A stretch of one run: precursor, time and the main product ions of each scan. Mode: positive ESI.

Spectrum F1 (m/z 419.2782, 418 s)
INTERMEDIATE: m/z 293.1309, 307.1266, 417.2490, 277.1490, 161.1003, 359.2520, 104.1064, 233.1179, 179.1172, 126.8617, 121.0629, 230.8141, 271.0956, 298.0937, 202.9902, 233.0784, 262.1392, 371.1773, 167.0890, 171.0537, 416.3062
DOMINANT: m/z 419.2748

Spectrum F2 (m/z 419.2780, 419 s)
INTERMEDIATE: m/z 155.0681, 165.0886, 293.1337, 121.1025, 164.0800, 119.0850, 187.0780, 173.1271, 282.9113, 171.0618, 185.0904, 283.1892, 212.0995, 331.1878, 347.1870, 342.1874, 186.9964, 251.1021, 285.1079, 327.1782, 416.3088
DOMINANT: m/z 419.2763

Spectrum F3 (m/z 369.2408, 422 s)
DOMINANT: m/z 324.3227, 91.0535, 159.1037, 105.0715, 109.1083, 200.1554, 229.1517, 173.1348, 268.2593, 145.1067, 255.1716, 270.3137, 106.0715, 131.0045, 147.1221, 49.9074, 113.0560, 177.1202, 202.1608, 215.0930, 245.0741, 117.0717

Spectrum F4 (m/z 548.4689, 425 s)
MINOR: m/z 45.9698, 119.0522, 291.0364, 381.3036, 236.1495, 277.1391, 245.0816, 271.1579, 121.0628
INTERMEDIATE: m/z 271.3172, 273.1424, 285.1469, 302.1447, 287.1599, 133.0838, 107.0739, 171.0798, 288.1595, 389.2379, 149.0860
DOMINANT: m/z 270.3134, 301.1389

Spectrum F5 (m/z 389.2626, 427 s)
DOMINANT: m/z 239.0132, 268.0595, 189.0072, 328.2921, 149.0206, 194.1670, 233.1816, 245.0639, 285.1447, 121.1000, 153.1375, 199.2474, 221.1474, 224.1529, 329.1510, 168.1919, 286.1471, 132.0837, 184.0762, 140.0861, 371.2077, 263.1971

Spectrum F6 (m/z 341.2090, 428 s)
INTERMEDIATE: m/z 135.1159, 133.1034, 175.1071, 281.2096, 141.0727, 149.0302, 211.1178, 261.0963, 141.0349, 167.0763, 173.0431, 195.0307, 143.0869, 106.0754, 119.0899, 217.1935, 331.2128, 176.9874, 179.1105
DOMINANT: m/z 137.0601, 107.9469, 266.0401

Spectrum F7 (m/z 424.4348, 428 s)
INTERMEDIATE: m/z 421.2924, 209.1214, 235.1341, 422.4191, 209.0149, 214.9145, 305.2809, 335.0963, 335.1765, 277.1425, 289.8358, 179.0294, 284.2920, 121.0630, 211.1034, 343.0676, 402.1844, 123.1192, 124.9990, 222.9925, 227.1010
DOMINANT: m/z 140.1422

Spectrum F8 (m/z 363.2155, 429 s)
DOMINANT: m/z 361.2259, 136.9358, 190.1174, 191.0653, 107.0822, 212.1371, 159.1135, 191.0901, 168.0580, 258.1364, 123.1192, 251.1209, 123.0795, 229.1211, 105.0713, 318.1805, 318.2551, 327.1325, 119.0827, 221.1182, 269.1103, 291.1521

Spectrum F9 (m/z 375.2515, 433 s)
INTERMEDIATE: m/z 131.0839, 335.2203, 161.1308, 177.1675, 97.0594, 134.9838, 177.0165, 314.3083, 372.2943, 373.2165, 119.0870, 128.0617, 144.0407, 163.0795, 331.2672, 120.9951, 197.0372, 198.1311
DOMINANT: m/z 375.2493, 249.1023, 370.8019, 251.1366

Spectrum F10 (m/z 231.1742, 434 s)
DOMINANT: m/z 115.0559, 129.0689, 175.0018, 105.0326, 109.0997, 157.0988, 168.9260, 145.0961, 133.1067, 142.0784, 105.0713, 116.0636, 193.0949, 89.8664, 139.0024, 169.1045, 117.0692, 130.9973, 141.0727, 149.0837, 128.0594, 143.0864

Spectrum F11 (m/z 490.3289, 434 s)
INTERMEDIATE: m/z 367.3140, 176.9863, 448.2889, 368.3242, 488.4184, 411.2679, 214.0983, 325.2273, 238.9338, 226.1422, 458.1770, 449.2906, 401.2430, 120.9666, 147.0952, 71.0384, 97.0967, 192.1176, 295.1562, 416.2841, 419.9959
DOMINANT: m/z 447.2845

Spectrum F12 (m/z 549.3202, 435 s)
INTERMEDIATE: m/z 300.1653, 286.3029, 275.1156, 274.1515, 184.0714, 287.1583, 547.3221, 303.1256, 547.3777, 286.1483, 151.9236, 284.3299, 298.1734, 384.1156, 363.1488, 84.0781, 202.1579, 247.1285, 291.1454
DOMINANT: m/z 299.1619, 273.1466, 285.1465

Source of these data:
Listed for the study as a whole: Acropora, Porites
Instrument: maXis
Study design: Coral holobionts on remote reef islands were sampled along transects across the interface with competing algae or other corals. Samples A to E run from coral, through the interaction zone, into the competitor. The study tests how self versus non-self interactions change the coral metabolome.
Material: coral or algae tissue disc
Method: maXis qTOF positive mode
Transect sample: A
Setting: Malden island
Extract: 70% methanol
Project: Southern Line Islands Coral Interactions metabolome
